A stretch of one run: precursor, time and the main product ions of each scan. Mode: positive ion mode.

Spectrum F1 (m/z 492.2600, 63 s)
strong (>30%): 229.1546 230.1386 408.2129 438.2235 456.2338
medium (5-30%): 164.1069 194.1174 205.0970 212.1281 217.1182 253.1182 261.1593 291.1694 309.1804 330.2016 364.1867 474.2445 492.2570

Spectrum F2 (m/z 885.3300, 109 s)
strong (>30%): 157.0972 185.0920 263.1386 350.1711
medium (5-30%): 120.0807 166.0862
weak (<5%): 332.1599

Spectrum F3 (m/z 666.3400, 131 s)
strong (>30%): 164.1070 261.1595 420.2494
medium (5-30%): 86.0964 152.0708 194.1176 212.1282 229.1548 230.1387 291.1696 307.1642 309.1799 342.2392 392.1918 450.2595 468.2704 630.3238 648.3349

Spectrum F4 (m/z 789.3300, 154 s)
strong (>30%): 147.0441 204.1020 789.3320
medium (5-30%): 119.0492 162.0549 190.0500 203.1179 207.0652 263.1390 274.1909 292.2013 376.2231 377.2268 414.1782 438.2375 643.3010
weak (<5%): 183.1495 275.1754

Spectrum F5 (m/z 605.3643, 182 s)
strong (>30%): 492.2789 605.3635
medium (5-30%): 282.1422 349.2212 395.2265
weak (<5%): 86.0964 110.0713 120.0807 236.1367 251.1368 263.1481 264.1326 364.2209 377.2149 474.2687 491.2948

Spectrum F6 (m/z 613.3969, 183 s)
strong (>30%): 86.0965 229.1547 272.1601
medium (5-30%): 159.0766 227.1390 342.2393 357.2487 385.2454
weak (<5%): 110.0714 165.0915 183.1502 199.1806 244.1651 254.1492

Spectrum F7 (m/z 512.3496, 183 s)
strong (>30%): 86.0965 229.1547
medium (5-30%): 143.1179 171.1128 342.2383
weak (<5%): 183.1490 211.1442 284.1960 364.2205 365.2241

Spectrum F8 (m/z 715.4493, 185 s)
strong (>30%): 489.2707
medium (5-30%): 86.0965 98.0601 126.0550 136.0757 194.1178 195.1124 233.1285 261.1234 279.1338 295.1654 358.1770 376.1869 392.2181 631.3118
weak (<5%): 227.1761 230.1390 661.3157

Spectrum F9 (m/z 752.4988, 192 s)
strong (>30%): 86.0965 183.1492 211.1444 229.1549 280.1650 298.1755 316.1866 526.3240
medium (5-30%): 157.0973 185.0922 199.1805 201.1234 227.1753 393.2500 411.2619 496.3510 506.3324 524.3447

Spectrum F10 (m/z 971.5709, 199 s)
strong (>30%): 86.0964 183.1495 211.1443 221.1290 229.1551 249.1227 251.1389 269.1497 279.1342 298.1754 316.1866 392.2173 526.3237
medium (5-30%): 185.0921 201.1240 261.1228 280.1648 671.3763

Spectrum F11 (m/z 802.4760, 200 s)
strong (>30%): 489.2704
medium (5-30%): 86.0965 98.0603 126.0549 136.0755 173.1288 201.1236 233.1284 261.1225 295.1639 376.1877 392.2188 802.4642
weak (<5%): 110.0714 162.0559 167.1172 195.1126 358.1746

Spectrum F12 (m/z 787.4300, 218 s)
strong (>30%): 787.4327
medium (5-30%): 86.0965 245.1298 364.2176 366.9526 488.3728 511.2873 674.3518
weak (<5%): 80.0579 108.1099

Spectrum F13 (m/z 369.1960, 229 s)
strong (>30%): 229.0747 269.1054 351.1840 369.1939
medium (5-30%): 83.0491 207.0645 241.1108 247.0853 251.0955 287.1171 333.1737
weak (<5%): 175.0389 213.0786 237.0790 255.0897 257.0705 258.0778 259.1216

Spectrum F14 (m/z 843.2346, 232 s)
strong (>30%): 597.1578 843.2322
medium (5-30%): 86.0965 177.0544 199.0365 343.0801 579.1428
weak (<5%): 81.9707 145.0287 146.0787 163.0283 183.1489 211.1444 242.1473 260.7968 331.0771

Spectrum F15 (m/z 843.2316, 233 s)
strong (>30%): 343.0798 597.1590 843.2307
medium (5-30%): 86.0965 87.0998 177.0545 211.1435 277.2133 310.8397 331.1643 348.9760 381.7237 557.1050 656.2205

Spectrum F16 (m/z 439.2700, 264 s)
strong (>30%): 439.2670
medium (5-30%): 86.0966 97.8986 280.1904 289.1567 322.2363

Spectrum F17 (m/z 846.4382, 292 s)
strong (>30%): 119.0855
medium (5-30%): 135.0804 281.1375 415.2118
weak (<5%): 107.0855 147.0653

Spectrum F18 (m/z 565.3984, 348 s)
strong (>30%): 565.3988
medium (5-30%): 188.0686 418.3303 452.3134
weak (<5%): 139.1340 154.0841 165.8289 265.8083 282.2793 310.3120 449.1035

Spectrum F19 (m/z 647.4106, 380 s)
strong (>30%): 479.2362 535.2959 591.3607 647.4059
medium (5-30%): 335.2202 365.8118 367.1093 423.1729 498.7403 548.1727
weak (<5%): 126.1027 141.0007 230.1698

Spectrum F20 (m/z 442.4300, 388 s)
strong (>30%): 186.1855 282.2789 300.2892 442.4251
medium (5-30%): 252.2694 264.2680 270.2782
weak (<5%): 81.0700 83.0854 85.1009 95.0856 97.1012 109.1012 121.1005 254.2833 282.2497 285.7360 424.4122

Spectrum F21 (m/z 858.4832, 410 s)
strong (>30%): 119.0856 427.2513
medium (5-30%): 229.0017 790.5831
weak (<5%): 91.0547 91.9302 99.0443 111.0439 129.0547 133.0645 135.0804 214.9858 265.0724 279.0905 281.0709 295.0849 413.2173 762.6105

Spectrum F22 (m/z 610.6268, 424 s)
strong (>30%): 282.2786 309.3260 310.3097 565.5655
medium (5-30%): 281.2941 283.2631 299.3051 327.3372
weak (<5%): 83.0857 94.8552 95.0854 130.1238 271.0599 282.3102 284.1877 300.9547 379.4030

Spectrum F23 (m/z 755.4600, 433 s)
strong (>30%): 325.2112 475.2182 755.4615
medium (5-30%): 90.9217 156.9647 453.2380 636.9843 644.4719 655.1714

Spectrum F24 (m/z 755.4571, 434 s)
strong (>30%): 755.4566
medium (5-30%): 156.9643 325.2123 385.1728 453.2382 475.2204
weak (<5%): 173.8647 735.7326

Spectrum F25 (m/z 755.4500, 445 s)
strong (>30%): 755.4583
medium (5-30%): 156.9638 325.2114 338.8211 453.2394 473.0738 475.2188 634.4061
weak (<5%): 125.1401 201.9023

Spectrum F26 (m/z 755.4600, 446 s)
strong (>30%): 755.4579
medium (5-30%): 76.9333 156.9641 325.2116 438.2086 453.2365 475.2194
weak (<5%): 243.0122 301.3359 339.8183 345.1071 490.6910

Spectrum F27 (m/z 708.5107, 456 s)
strong (>30%): 439.2034 495.2659 551.3285 607.3915 663.4541
medium (5-30%): 327.0779 383.1410
weak (<5%): 496.2691 497.2722 553.3361 609.3990 665.4641

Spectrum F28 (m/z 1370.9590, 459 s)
strong (>30%): 439.2034 495.2656 496.2697 551.3277 607.3922 608.3951 663.4544 664.4572
medium (5-30%): 327.0782 383.1414 384.1439 440.2064 552.3308 709.5098
weak (<5%): 597.4851 708.5031

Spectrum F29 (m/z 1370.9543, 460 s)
strong (>30%): 439.2029 495.2658 496.2689 551.3284 552.3315 607.3913 608.3952 663.4542 664.4572
medium (5-30%): 327.0782 383.1405 384.1444 440.2077 708.5115 709.5176

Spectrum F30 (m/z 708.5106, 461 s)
strong (>30%): 383.1407 439.2033 495.2657 551.3282 607.3912 663.4540
medium (5-30%): 327.0776

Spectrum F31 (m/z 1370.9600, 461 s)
strong (>30%): 439.2037 495.2660 551.3282 607.3914 663.4539
medium (5-30%): 383.1406 708.5090
weak (<5%): 327.0767 607.3037 1201.4447

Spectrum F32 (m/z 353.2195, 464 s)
strong (>30%): 230.1401
medium (5-30%): 124.0870 148.0869
weak (<5%): 83.0605

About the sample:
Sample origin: Zea mays
Acquired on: Q-Exactive
Preparation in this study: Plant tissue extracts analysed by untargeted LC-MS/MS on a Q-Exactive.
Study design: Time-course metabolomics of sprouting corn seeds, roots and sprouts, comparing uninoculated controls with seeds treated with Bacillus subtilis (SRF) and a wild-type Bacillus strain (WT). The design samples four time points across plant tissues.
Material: seed
Treatment: uninoculated control
Time: time point T2
Dataset: Corn Time Laps II
